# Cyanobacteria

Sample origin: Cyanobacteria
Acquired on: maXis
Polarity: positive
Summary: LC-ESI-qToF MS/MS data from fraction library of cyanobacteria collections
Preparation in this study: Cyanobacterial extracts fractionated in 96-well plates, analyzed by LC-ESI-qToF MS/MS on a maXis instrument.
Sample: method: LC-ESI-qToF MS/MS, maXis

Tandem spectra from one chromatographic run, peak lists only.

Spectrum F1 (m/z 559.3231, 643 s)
136.1069; 33%
143.1205; 29%
150.1262; 31%
155.0509; 29%
173.0832; 29%
225.1090; 28%
226.9550; 28%
281.1082; 31%
313.3285; 37%
357.1825; 31%
377.1811; 28%
387.7863; 27%
411.2638; 31%
423.8777; 27%
469.3026; 29%
488.3221; 31%
540.1613; 31%
557.4162; 100%

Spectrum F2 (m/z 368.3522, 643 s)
139.0784; 100%
142.0844; 90%
144.0959; 94%
165.0137; 90%
184.8864; 80%
232.9745; 100%
283.2644; 84%
300.9794; 76%
320.8693; 71%
366.1317; 86%
366.3698; 75%
368.3520; 76%

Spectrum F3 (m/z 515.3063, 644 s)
86.9768; 26%
107.9656; 30%
226.9572; 60%
226.9791; 28%
240.2700; 34%
243.9414; 58%
262.2509; 30%
276.1259; 27%
302.2964; 31%
311.9348; 27%
324.2291; 29%
362.9299; 30%
379.9188; 28%
438.4308; 33%
441.2967; 100%
477.3102; 44%
512.3127; 28%
513.3932; 58%

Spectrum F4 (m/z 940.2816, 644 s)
226.9539; 11%
256.9658; 9%
430.9126; 8%
442.3045; 8%
491.3923; 8%
522.5903; 15%
523.5970; 11%
630.3621; 8%
872.8211; 8%
896.4249; 10%
902.4888; 55%
903.4878; 54%
904.4904; 28%
905.4849; 10%
907.5035; 10%
936.5125; 10%
937.5288; 18%
938.4677; 100%

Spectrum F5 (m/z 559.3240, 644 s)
135.1036; 28%
150.1372; 25%
158.9658; 26%
201.1168; 23%
226.9524; 23%
242.9270; 26%
283.1005; 23%
283.2043; 23%
293.1266; 36%
319.1385; 23%
362.9526; 26%
383.3203; 26%
425.8798; 25%
507.1325; 25%
555.3492; 31%
556.4659; 25%
557.3281; 51%
557.4389; 100%

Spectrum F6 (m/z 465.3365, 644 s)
146.9165; 25%
158.9683; 25%
226.9642; 23%
265.9635; 25%
270.3118; 23%
275.1692; 32%
290.1485; 22%
319.2212; 28%
329.1892; 32%
395.3476; 59%
401.3086; 36%
417.3480; 23%
427.2813; 24%
449.4219; 23%
462.5076; 22%
463.1712; 24%
463.3007; 100%
463.7817; 46%

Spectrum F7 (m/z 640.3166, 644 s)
220.1181; 37%
226.9505; 100%
243.1762; 44%
250.0030; 34%
259.1246; 37%
283.2610; 66%
301.2179; 36%
326.0843; 40%
404.9325; 42%
504.9498; 38%
514.7028; 36%
598.8837; 34%
606.3726; 38%
636.5225; 39%
637.2960; 46%
637.4972; 43%
637.9680; 54%
638.4896; 67%

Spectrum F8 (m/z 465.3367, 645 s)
128.1523; 34%
135.1200; 30%
149.0251; 41%
150.1301; 28%
155.1107; 32%
158.9660; 33%
226.9490; 66%
276.1693; 28%
293.1711; 30%
377.1897; 31%
395.3438; 51%
397.3603; 29%
419.3145; 57%
427.2762; 32%
430.9136; 34%
463.2926; 100%
463.3788; 43%
463.7789; 30%

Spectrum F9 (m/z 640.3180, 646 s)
135.0067; 36%
158.9647; 40%
226.9529; 79%
233.0780; 46%
283.2558; 100%
314.7292; 36%
401.2374; 34%
434.9631; 36%
504.8483; 34%
570.3271; 45%
605.8395; 38%
606.3833; 33%
630.9877; 44%
637.3293; 36%
637.4078; 91%
637.4626; 43%
637.5071; 41%
638.4646; 43%

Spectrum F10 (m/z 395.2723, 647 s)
158.9585; 7%
190.0418; 7%
192.9471; 7%
209.0220; 7%
217.0997; 7%
226.9462; 9%
259.9200; 7%
260.9220; 7%
325.0543; 7%
328.9262; 6%
328.9659; 8%
331.1677; 6%
338.1724; 7%
357.1532; 10%
393.2090; 100%
393.2829; 6%

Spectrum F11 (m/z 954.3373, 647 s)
172.1334; 20%
226.9525; 27%
378.1759; 18%
501.3856; 43%
512.8632; 19%
531.2317; 25%
591.2621; 40%
651.2654; 100%
653.2682; 25%
654.2681; 20%
869.5440; 29%
905.4277; 24%
919.5469; 19%
950.4241; 49%
951.4366; 30%
951.5031; 23%
951.6441; 19%
952.4498; 20%

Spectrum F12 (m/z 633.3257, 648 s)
96.0451; 25%
130.0833; 21%
150.1251; 33%
158.9646; 68%
159.9711; 22%
211.0925; 75%
226.9527; 75%
294.9323; 29%
362.9262; 84%
408.3597; 22%
430.9120; 100%
445.3412; 84%
446.3464; 23%
498.8913; 57%
629.9528; 21%
630.4048; 34%
630.4762; 23%
631.4630; 25%

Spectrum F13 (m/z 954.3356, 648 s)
163.1582; 29%
226.9561; 43%
362.9277; 35%
430.9204; 35%
501.3913; 38%
531.2314; 32%
591.2511; 57%
592.2685; 36%
651.2676; 100%
652.2650; 36%
869.5645; 50%
870.5535; 55%
918.5413; 46%
919.5366; 64%
950.4211; 74%
950.5220; 34%
951.4252; 58%
951.5387; 49%

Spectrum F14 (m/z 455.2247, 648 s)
152.1557; 57%
165.0881; 100%
175.0183; 59%
178.1042; 70%
186.8890; 53%
219.0802; 53%
226.9583; 59%
227.2582; 54%
231.8561; 55%
269.1765; 64%
352.2825; 61%
387.1678; 53%
397.2568; 67%
407.3349; 53%
412.3022; 85%
413.1916; 51%
416.3488; 74%
453.2097; 87%

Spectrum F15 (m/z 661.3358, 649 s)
243.1163; 78%
252.9632; 67%
253.8756; 67%
255.2345; 93%
265.1140; 75%
278.2531; 67%
283.2011; 85%
369.3003; 70%
371.1727; 70%
423.2025; 73%
450.5347; 70%
455.3492; 69%
466.3418; 69%
488.7405; 81%
503.2905; 96%
566.8749; 73%
654.8427; 67%
659.2806; 100%

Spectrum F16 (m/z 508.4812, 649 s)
153.0259; 34%
155.0734; 35%
165.0978; 30%
189.1100; 33%
227.1256; 52%
304.9284; 30%
307.1181; 35%
327.3218; 33%
353.2719; 62%
367.2838; 77%
439.1480; 39%
441.2971; 100%
464.3972; 30%
471.1094; 63%
482.7101; 33%
505.4198; 61%
506.3631; 32%
506.4185; 57%

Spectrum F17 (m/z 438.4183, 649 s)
215.2516; 39%
242.2866; 54%
315.1609; 48%
347.3273; 45%
371.1643; 100%
435.2881; 54%
436.2965; 38%

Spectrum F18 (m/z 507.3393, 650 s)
178.0959; 37%
193.0820; 35%
209.1883; 33%
215.0923; 34%
216.9193; 33%
227.1266; 54%
232.1285; 33%
270.3265; 33%
369.8812; 32%
371.1513; 32%
422.2280; 38%
437.2227; 63%
441.2951; 100%
442.2975; 99%
459.2730; 34%
471.1104; 31%
505.3224; 40%
505.4177; 54%

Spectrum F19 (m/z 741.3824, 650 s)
158.9617; 40%
200.9501; 23%
226.9500; 59%
271.0894; 23%
311.2852; 24%
318.2190; 26%
321.2364; 24%
430.9111; 33%
431.9128; 24%
489.2810; 26%
606.5310; 32%
655.4838; 100%
666.6271; 22%
719.3444; 22%
737.4850; 34%
738.5046; 50%
738.6762; 22%
739.4813; 37%

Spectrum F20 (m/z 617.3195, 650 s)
171.0367; 52%
197.0791; 43%
221.0873; 47%
226.9519; 67%
249.0502; 46%
291.0675; 40%
372.1043; 40%
376.1896; 60%
415.8569; 44%
467.2310; 44%
491.2991; 81%
492.3065; 50%
493.5114; 45%
553.4345; 100%
614.3314; 55%
614.4266; 53%
614.5831; 40%
615.4924; 50%

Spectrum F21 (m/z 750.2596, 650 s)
158.9685; 6%
216.9261; 6%
317.2045; 6%
332.1526; 6%
368.9670; 7%
519.4853; 6%
552.2391; 7%
570.2904; 7%
616.8644; 7%
693.3337; 7%
695.3419; 10%
709.3791; 100%
710.3846; 54%
711.3783; 75%
712.3761; 32%
713.3698; 9%
747.5392; 6%
747.8504; 6%

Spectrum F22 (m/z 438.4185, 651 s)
97.1010; 49%
130.0945; 53%
160.8936; 48%
175.0393; 51%
240.2730; 47%
242.2889; 100%
268.2988; 43%
273.1052; 44%
303.1967; 48%
315.1552; 43%
344.0631; 52%
371.1700; 46%
375.2707; 45%
387.2773; 48%
418.4057; 45%
435.2913; 79%
435.3611; 53%
435.3901; 43%

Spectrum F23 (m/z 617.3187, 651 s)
125.1289; 35%
130.1609; 100%
131.1613; 57%
217.1081; 35%
252.1725; 33%
269.9638; 32%
282.2942; 30%
333.2128; 35%
441.2985; 43%
460.2891; 34%
491.2902; 71%
504.4203; 30%
549.4568; 33%
553.4281; 41%
568.4155; 41%
609.4048; 32%
614.3388; 96%
614.4062; 32%

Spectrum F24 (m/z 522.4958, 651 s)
129.9879; 19%
189.0525; 23%
252.2641; 21%
263.1992; 21%
282.3150; 30%
298.3512; 20%
392.3575; 19%
441.3048; 65%
455.3141; 93%
456.3271; 44%
458.3401; 20%
478.3301; 19%
478.5608; 24%
519.3481; 20%
519.4722; 100%
520.4296; 37%
520.4729; 94%
520.5805; 30%

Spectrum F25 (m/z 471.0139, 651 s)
116.0523; 29%
126.1348; 32%
137.0023; 29%
172.1144; 100%
173.1148; 59%
189.1400; 27%
208.0790; 30%
226.9522; 32%
265.9650; 29%
267.0453; 27%
366.1214; 32%
391.2231; 27%
441.2730; 37%
450.4373; 35%
453.7080; 28%
457.2841; 33%
469.2891; 75%
469.3791; 60%

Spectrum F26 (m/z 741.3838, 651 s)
158.9640; 20%
171.0733; 20%
193.0850; 20%
194.0829; 21%
247.1010; 22%
312.1287; 22%
319.1928; 19%
472.9058; 23%
508.4475; 22%
538.9229; 20%
655.4871; 100%
656.4932; 37%
676.3845; 20%
719.3666; 41%
719.8417; 28%
737.4607; 19%
739.5143; 20%
739.6834; 20%

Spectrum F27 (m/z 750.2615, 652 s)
239.2408; 5%
430.9114; 6%
507.4337; 13%
521.2654; 5%
653.3154; 5%
654.3282; 5%
683.4371; 7%
693.3425; 5%
695.3478; 6%
709.3786; 100%
710.3804; 48%
711.3779; 42%
712.3799; 30%
713.3901; 10%
714.3831; 6%
733.5317; 5%
747.8420; 7%
748.5010; 5%

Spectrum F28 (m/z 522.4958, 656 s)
184.8848; 31%
249.8929; 23%
254.2879; 17%
266.2914; 18%
269.3004; 16%
316.1567; 16%
317.9213; 15%
320.8553; 15%
344.1628; 16%
388.8454; 17%
441.2856; 18%
455.3124; 77%
467.4726; 16%
479.3927; 18%
498.7824; 17%
519.4374; 100%
520.4419; 56%
520.5812; 28%

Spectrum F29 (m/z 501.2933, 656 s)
158.9633; 14%
226.9520; 100%
227.9540; 11%
234.1159; 12%
253.1087; 10%
260.1250; 10%
294.9423; 13%
353.2334; 12%
362.9348; 16%
365.0294; 13%
368.9866; 10%
388.8515; 13%
393.3475; 11%
437.2308; 12%
461.3358; 9%
498.3914; 10%
499.3711; 22%
501.2960; 22%

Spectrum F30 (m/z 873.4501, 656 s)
226.9500; 24%
265.9625; 10%
306.2389; 8%
315.1574; 10%
437.3790; 8%
438.5030; 78%
439.5078; 30%
440.5057; 11%
441.2965; 94%
442.3000; 28%
443.2976; 11%
455.3130; 100%
456.3166; 39%
457.3261; 27%
489.8980; 8%
491.3526; 8%
504.3265; 8%
566.8864; 11%

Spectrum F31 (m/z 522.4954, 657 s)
151.0750; 7%
151.1484; 9%
184.8889; 8%
226.9552; 7%
240.2669; 7%
254.2931; 9%
268.2972; 11%
270.3129; 11%
279.1966; 8%
320.8661; 8%
386.9916; 8%
455.3119; 23%
456.3135; 12%
488.8460; 10%
494.5472; 8%
519.4375; 100%
519.9034; 8%
520.4412; 93%

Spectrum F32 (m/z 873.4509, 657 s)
158.1115; 7%
158.9641; 7%
226.9497; 13%
279.0869; 6%
315.1564; 10%
392.1960; 6%
405.1489; 6%
420.2065; 9%
438.5026; 70%
439.5061; 26%
441.2977; 99%
442.2982; 31%
443.2885; 7%
455.3114; 100%
456.3156; 29%
566.8827; 8%
846.8955; 6%
870.5707; 8%

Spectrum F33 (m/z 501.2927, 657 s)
90.9805; 17%
149.0541; 16%
158.9639; 25%
226.9522; 100%
294.9409; 21%
362.9279; 22%
368.8873; 17%
434.3818; 15%
435.2906; 18%
437.2361; 32%
456.2253; 16%
457.2756; 15%
458.9369; 16%
459.3505; 18%
497.8230; 18%
498.2582; 15%
498.3930; 20%
499.1819; 18%

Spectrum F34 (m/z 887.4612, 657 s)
130.0129; 6%
158.9602; 6%
226.9498; 14%
311.9952; 7%
315.2304; 5%
329.0883; 7%
329.1677; 7%
441.2910; 12%
455.3124; 100%
456.3165; 49%
457.3155; 9%
469.2966; 5%
600.8822; 8%
614.8455; 6%
629.4882; 5%
879.4952; 6%
884.5888; 7%
885.5420; 10%

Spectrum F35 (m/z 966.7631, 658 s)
158.9614; 37%
226.9496; 42%
234.1378; 33%
391.2422; 35%
408.3120; 57%
442.3093; 36%
494.5730; 35%
547.5034; 67%
549.5248; 35%
822.8590; 35%
832.8906; 35%
941.4348; 53%
952.5546; 57%
958.4340; 36%
962.4340; 67%
963.4359; 92%
964.4279; 100%
964.5639; 42%

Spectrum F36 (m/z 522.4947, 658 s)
252.8739; 16%
283.8102; 14%
330.8551; 12%
353.2737; 11%
353.2999; 12%
428.7254; 14%
443.3855; 13%
455.3102; 51%
456.3111; 30%
456.3456; 11%
464.5245; 12%
486.2917; 12%
491.4437; 13%
519.3237; 21%
519.4377; 100%
519.5690; 12%
520.4407; 70%
520.5765; 19%

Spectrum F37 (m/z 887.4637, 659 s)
135.1218; 5%
200.9471; 4%
207.0693; 4%
215.0162; 4%
226.9510; 11%
360.1215; 4%
455.2632; 4%
455.3117; 100%
456.3163; 28%
457.2611; 4%
457.3183; 5%
472.2963; 4%
477.3155; 4%
494.5544; 4%
496.5772; 6%
526.4703; 4%
713.3409; 4%
822.4766; 4%

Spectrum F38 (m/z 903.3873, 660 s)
226.9534; 70%
459.2174; 22%
460.2236; 21%
469.3138; 23%
492.2459; 56%
494.2675; 22%
515.2415; 27%
519.2332; 27%
520.2457; 100%
593.2762; 25%
606.2784; 37%
607.2809; 24%
608.2909; 28%
702.8692; 34%
703.3373; 38%
704.3611; 22%
900.6089; 22%
901.5515; 29%

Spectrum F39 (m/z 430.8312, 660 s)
110.1087; 9%
120.9875; 9%
133.0847; 8%
149.0256; 11%
150.0297; 8%
158.9648; 21%
166.0916; 8%
167.0367; 10%
178.1224; 8%
225.1596; 8%
226.9512; 100%
227.9577; 8%
296.9967; 8%
336.3254; 11%
368.2267; 12%
369.2995; 8%
415.2458; 8%
429.3157; 21%

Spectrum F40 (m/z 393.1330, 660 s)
113.1066; 49%
123.9517; 58%
134.0968; 49%
149.0222; 44%
158.9620; 100%
207.1067; 42%
222.1063; 58%
254.8653; 49%
265.2560; 59%
325.0604; 58%
325.1465; 44%
357.3477; 56%
390.2600; 99%
390.3334; 65%
390.9981; 43%
391.1896; 84%
391.2290; 51%
391.3011; 45%

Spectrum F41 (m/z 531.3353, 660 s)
171.0106; 13%
179.1810; 11%
181.0478; 12%
226.9476; 30%
273.2594; 10%
275.1608; 9%
353.8091; 10%
354.2971; 12%
395.7224; 11%
435.2897; 11%
453.7793; 16%
455.3140; 41%
456.3043; 10%
491.3165; 11%
496.3535; 10%
528.2986; 10%
529.3106; 26%
529.4136; 100%

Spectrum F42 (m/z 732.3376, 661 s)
130.0878; 33%
144.1015; 100%
158.1194; 88%
174.1102; 44%
226.9503; 40%
300.1379; 40%
312.1299; 36%
313.2704; 56%
356.1636; 33%
358.1538; 36%
402.2022; 39%
420.2108; 59%
529.4211; 31%
598.4067; 33%
665.3931; 39%
728.4715; 57%
729.4726; 34%
730.4938; 49%

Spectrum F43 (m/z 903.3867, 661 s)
217.1043; 33%
226.9516; 100%
460.2248; 56%
461.2289; 31%
469.2857; 44%
489.2333; 30%
492.2551; 64%
494.5687; 32%
505.2270; 31%
519.2359; 52%
520.2455; 70%
521.2449; 74%
548.2718; 31%
592.2644; 30%
593.2769; 38%
606.2825; 74%
703.3441; 47%
901.5352; 42%

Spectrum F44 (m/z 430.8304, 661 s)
101.0226; 7%
149.0232; 17%
150.1299; 9%
151.1142; 7%
158.9633; 12%
190.1650; 6%
204.0342; 7%
212.1028; 7%
226.9043; 6%
226.9515; 100%
286.9541; 7%
294.9444; 13%
361.0671; 7%
374.2636; 12%
393.2805; 6%
415.2524; 14%
428.2857; 8%
429.3196; 29%

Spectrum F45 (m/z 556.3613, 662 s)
112.0498; 47%
158.9647; 45%
216.9234; 61%
347.1894; 49%
351.1384; 45%
353.9220; 43%
376.2804; 62%
410.9697; 43%
411.3086; 60%
419.3059; 63%
420.2748; 51%
433.2876; 100%
519.0688; 38%
524.8656; 40%
531.3732; 39%
553.3870; 73%
554.3585; 60%
554.4714; 40%

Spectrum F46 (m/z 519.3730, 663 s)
233.9819; 9%
254.1958; 10%
304.1503; 10%
339.2188; 10%
413.2075; 10%
440.5082; 10%
441.2907; 20%
455.3028; 16%
473.3942; 9%
488.3179; 9%
498.4712; 12%
499.1423; 12%
500.1832; 9%
515.3987; 13%
516.4109; 100%
517.3360; 11%
517.4085; 55%
519.3754; 15%

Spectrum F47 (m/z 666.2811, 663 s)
226.9521; 100%
236.0850; 80%
250.1023; 36%
283.2588; 41%
287.0979; 27%
289.1008; 36%
362.9272; 81%
380.3169; 56%
399.1508; 46%
401.1590; 33%
402.2933; 33%
430.9170; 25%
475.3235; 27%
529.4217; 31%
564.3434; 30%
630.4378; 27%
663.3998; 25%
663.4539; 25%

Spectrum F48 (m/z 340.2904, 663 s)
50.0600; 64%
102.0905; 58%
116.1213; 81%
120.9898; 65%
135.0018; 100%
148.0015; 68%
203.0659; 55%
217.0817; 69%
232.9754; 55%
242.2481; 53%
270.9754; 42%
280.2415; 56%
326.1812; 66%
338.1933; 52%
338.2263; 47%
338.3622; 64%

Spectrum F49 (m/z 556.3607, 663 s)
122.0960; 25%
139.0738; 23%
150.1420; 27%
199.0876; 47%
226.9486; 50%
260.1603; 23%
271.1532; 47%
284.9182; 28%
361.1993; 23%
376.2818; 100%
397.2908; 28%
419.2834; 22%
420.7821; 25%
483.5408; 24%
492.0850; 27%
507.5627; 22%
553.3601; 34%
554.3911; 44%

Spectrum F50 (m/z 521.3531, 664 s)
455.3133; 2%
519.4745; 100%

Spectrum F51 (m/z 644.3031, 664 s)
266.2457; 21%
268.2622; 37%
322.2722; 58%
323.2764; 19%
336.2890; 13%
368.3161; 100%
369.3183; 20%
398.3280; 12%
402.2035; 13%
493.3244; 14%
594.3868; 42%
595.3997; 23%
597.3952; 18%
626.4193; 38%
627.4200; 18%
641.4334; 11%
641.5186; 11%
642.4049; 15%

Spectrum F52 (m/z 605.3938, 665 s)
150.1358; 43%
173.0795; 68%
200.9534; 40%
213.1679; 40%
265.9615; 33%
336.9349; 36%
362.9189; 38%
363.0667; 35%
401.9491; 36%
421.3257; 37%
465.5174; 33%
469.3336; 36%
521.4537; 100%
532.4308; 33%
533.4261; 42%
557.4152; 33%
603.3599; 48%
603.4092; 52%

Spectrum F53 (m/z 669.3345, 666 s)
130.1552; 21%
226.9535; 30%
227.9428; 21%
265.9664; 31%
285.2108; 24%
287.6863; 28%
311.2921; 53%
387.1563; 23%
395.3436; 39%
430.9120; 23%
521.4512; 67%
533.4540; 28%
534.4484; 26%
658.4714; 22%
665.4754; 37%
667.3975; 100%
667.5038; 59%
669.3423; 24%

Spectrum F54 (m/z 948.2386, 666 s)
220.1154; 18%
226.9502; 24%
359.1660; 15%
438.4969; 22%
446.8875; 17%
447.9045; 19%
511.1518; 15%
519.4778; 52%
521.4515; 100%
522.4581; 27%
533.4467; 18%
534.4538; 28%
592.7444; 15%
617.2810; 16%
673.2951; 18%
762.4805; 15%
919.4572; 17%
930.4117; 19%

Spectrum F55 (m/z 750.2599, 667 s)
217.0403; 2%
470.9579; 2%
653.1296; 2%
655.1357; 2%
693.1325; 5%
695.1389; 2%
709.1648; 100%
710.1678; 57%
711.1635; 57%
712.1641; 20%
713.1647; 6%

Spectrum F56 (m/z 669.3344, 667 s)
130.0461; 59%
130.9534; 59%
164.9742; 58%
226.8809; 100%
283.1790; 69%
288.1155; 51%
294.1749; 49%
311.1963; 55%
312.2044; 56%
394.2097; 100%
409.2296; 72%
620.2143; 85%
633.2170; 52%
665.2300; 69%
666.1984; 78%
666.7886; 69%
667.2109; 88%
667.2957; 56%

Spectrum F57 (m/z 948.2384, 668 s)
183.9864; 28%
208.9475; 21%
226.8159; 37%
238.8821; 21%
265.7978; 25%
309.9552; 22%
392.8503; 21%
435.0241; 25%
504.9611; 21%
519.1628; 69%
519.8895; 21%
520.1616; 47%
521.1390; 100%
533.1349; 28%
535.0483; 21%
635.3516; 23%
756.1282; 21%
916.9602; 26%

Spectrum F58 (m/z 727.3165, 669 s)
81.9561; 26%
158.8711; 47%
177.0611; 27%
224.9438; 28%
226.8123; 100%
234.9896; 27%
269.7032; 26%
331.9746; 29%
336.1416; 28%
338.9340; 25%
338.9669; 28%
433.9874; 28%
508.3016; 26%
521.1346; 68%
522.1420; 41%
626.0389; 29%
683.1234; 28%
698.0806; 26%

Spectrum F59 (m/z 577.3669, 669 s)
306.9207; 31%
307.9262; 22%
354.0874; 23%
362.9543; 61%
363.9557; 18%
418.9814; 21%
442.0325; 13%
475.0108; 47%
476.0110; 21%
477.0135; 11%
520.0377; 100%
521.0406; 24%
522.0468; 11%
534.1552; 11%
574.0712; 13%
574.1106; 16%
575.0735; 19%
575.1179; 23%

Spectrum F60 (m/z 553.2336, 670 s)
441.0823; 4%
497.1303; 100%
498.1332; 34%
499.1352; 5%
550.4607; 6%
551.1870; 11%
551.4650; 6%

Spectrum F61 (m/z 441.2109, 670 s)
111.8872; 4%
166.0425; 4%
206.9596; 4%
218.8530; 4%
243.2146; 4%
316.0804; 4%
371.0412; 5%
371.0754; 7%
383.1135; 4%
390.3044; 4%
399.1332; 4%
438.1082; 11%
438.1755; 4%
438.3721; 100%
439.0130; 4%
439.0985; 4%
439.3756; 56%
439.4392; 7%

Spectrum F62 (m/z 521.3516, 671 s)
163.1488; 6%
226.9555; 8%
252.8779; 10%
299.3572; 6%
337.1565; 7%
379.3119; 6%
416.1395; 6%
441.3002; 9%
442.3041; 11%
453.3712; 10%
455.3140; 14%
485.2888; 7%
518.5640; 6%
519.3021; 10%
519.3744; 8%
519.4741; 100%
519.5637; 17%
519.8264; 13%

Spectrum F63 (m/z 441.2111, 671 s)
122.0940; 6%
157.0979; 6%
177.1634; 6%
199.1387; 6%
226.9623; 8%
287.2050; 6%
303.8916; 6%
341.2137; 7%
374.2286; 7%
375.1993; 6%
392.0481; 7%
437.2640; 7%
438.2384; 17%
438.5041; 100%
439.1987; 6%
439.2574; 7%
439.2871; 6%
439.5070; 88%

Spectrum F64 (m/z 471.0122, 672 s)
95.0728; 11%
116.0606; 9%
129.1436; 8%
137.1381; 13%
172.1171; 26%
173.1209; 14%
200.9372; 8%
265.2513; 9%
265.9634; 20%
266.8386; 8%
269.2528; 9%
293.1712; 9%
400.2230; 8%
429.9201; 10%
469.2657; 40%
469.3311; 100%
469.3800; 23%
469.3904; 19%

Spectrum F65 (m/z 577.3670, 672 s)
130.1574; 44%
259.9241; 34%
270.9764; 51%
346.8091; 38%
347.2874; 34%
369.8834; 36%
439.1400; 37%
469.3271; 41%
489.4309; 75%
490.4267; 34%
502.5028; 36%
520.3564; 36%
536.5716; 44%
574.4490; 100%
574.4788; 62%
575.4025; 79%
575.4615; 98%
575.4921; 99%

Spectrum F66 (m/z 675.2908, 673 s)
122.0975; 61%
163.0979; 60%
197.9760; 88%
201.9569; 63%
265.9599; 100%
336.2546; 58%
338.1512; 58%
430.9068; 61%
447.9174; 57%
576.3883; 58%
623.4046; 58%
672.2434; 61%
672.5067; 63%
672.7079; 96%
672.8059; 69%
673.1228; 69%
673.3687; 75%
673.4703; 65%

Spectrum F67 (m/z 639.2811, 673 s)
145.9636; 45%
156.0819; 40%
254.0924; 42%
283.2618; 100%
311.2961; 46%
320.8854; 50%
343.2163; 47%
351.2855; 43%
401.9464; 40%
455.2927; 40%
473.1153; 38%
502.8910; 39%
567.3228; 39%
569.3093; 53%
569.4246; 40%
570.3192; 63%
637.3607; 59%
637.4003; 46%

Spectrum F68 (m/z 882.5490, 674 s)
145.1208; 100%
226.9507; 54%
289.2406; 62%
290.2451; 31%
311.9302; 22%
361.2988; 24%
362.9262; 30%
433.3484; 47%
438.5045; 34%
441.2944; 32%
469.3380; 30%
494.5674; 36%
505.4112; 69%
577.4703; 22%
709.3741; 33%
832.4973; 23%
865.7003; 30%
880.6929; 32%

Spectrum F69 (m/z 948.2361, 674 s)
154.1241; 51%
181.1590; 36%
226.9493; 79%
323.1769; 41%
503.3378; 39%
531.4725; 36%
547.2056; 51%
825.4250; 40%
849.8563; 43%
904.9226; 41%
931.4264; 47%
934.9413; 43%
943.9547; 100%
944.4535; 99%
944.9426; 97%
945.4560; 37%
945.5535; 40%
945.9561; 44%

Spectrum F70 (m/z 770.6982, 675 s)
121.1000; 16%
217.1123; 17%
226.9514; 100%
248.2079; 15%
267.1152; 15%
341.0670; 16%
362.9259; 24%
419.4101; 15%
430.9079; 35%
498.8958; 55%
566.8866; 58%
634.8765; 35%
648.8813; 14%
700.8149; 14%
701.3914; 16%
730.8597; 15%
767.5493; 20%
767.6237; 19%

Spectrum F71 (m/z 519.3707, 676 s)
108.0790; 22%
135.1231; 22%
207.2145; 21%
226.9556; 32%
267.1448; 22%
270.2437; 24%
270.3196; 82%
389.4330; 28%
438.9549; 22%
441.3037; 34%
455.3127; 30%
498.9281; 22%
501.5229; 22%
516.3785; 25%
517.3101; 31%
517.3740; 100%
517.4174; 37%
517.4651; 41%

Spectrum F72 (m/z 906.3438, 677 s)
226.9504; 17%
460.2264; 11%
493.2558; 14%
519.2404; 19%
520.2444; 21%
575.2737; 18%
606.2827; 13%
607.2830; 13%
634.8714; 11%
651.2633; 14%
750.4509; 20%
863.5111; 12%
874.4927; 12%
888.5127; 12%
889.5167; 21%
890.5201; 14%
903.5609; 100%
904.5659; 66%

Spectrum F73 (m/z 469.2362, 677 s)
98.1140; 15%
116.0540; 25%
128.1466; 15%
143.1070; 12%
149.0985; 12%
172.1150; 17%
173.1182; 12%
239.1557; 16%
265.9675; 28%
333.9522; 14%
336.9226; 13%
364.2103; 13%
402.2598; 13%
433.4386; 15%
466.3601; 13%
467.1002; 100%
467.2509; 17%
467.3542; 12%

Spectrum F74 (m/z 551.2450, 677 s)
122.0974; 41%
130.1584; 42%
187.1565; 53%
189.1628; 44%
211.1282; 41%
226.9457; 41%
271.3106; 47%
282.2854; 43%
282.3088; 42%
298.2804; 52%
442.2957; 63%
481.2673; 100%
486.3948; 65%
497.2816; 69%
519.3160; 43%
520.3232; 46%
549.3094; 57%
549.4518; 70%
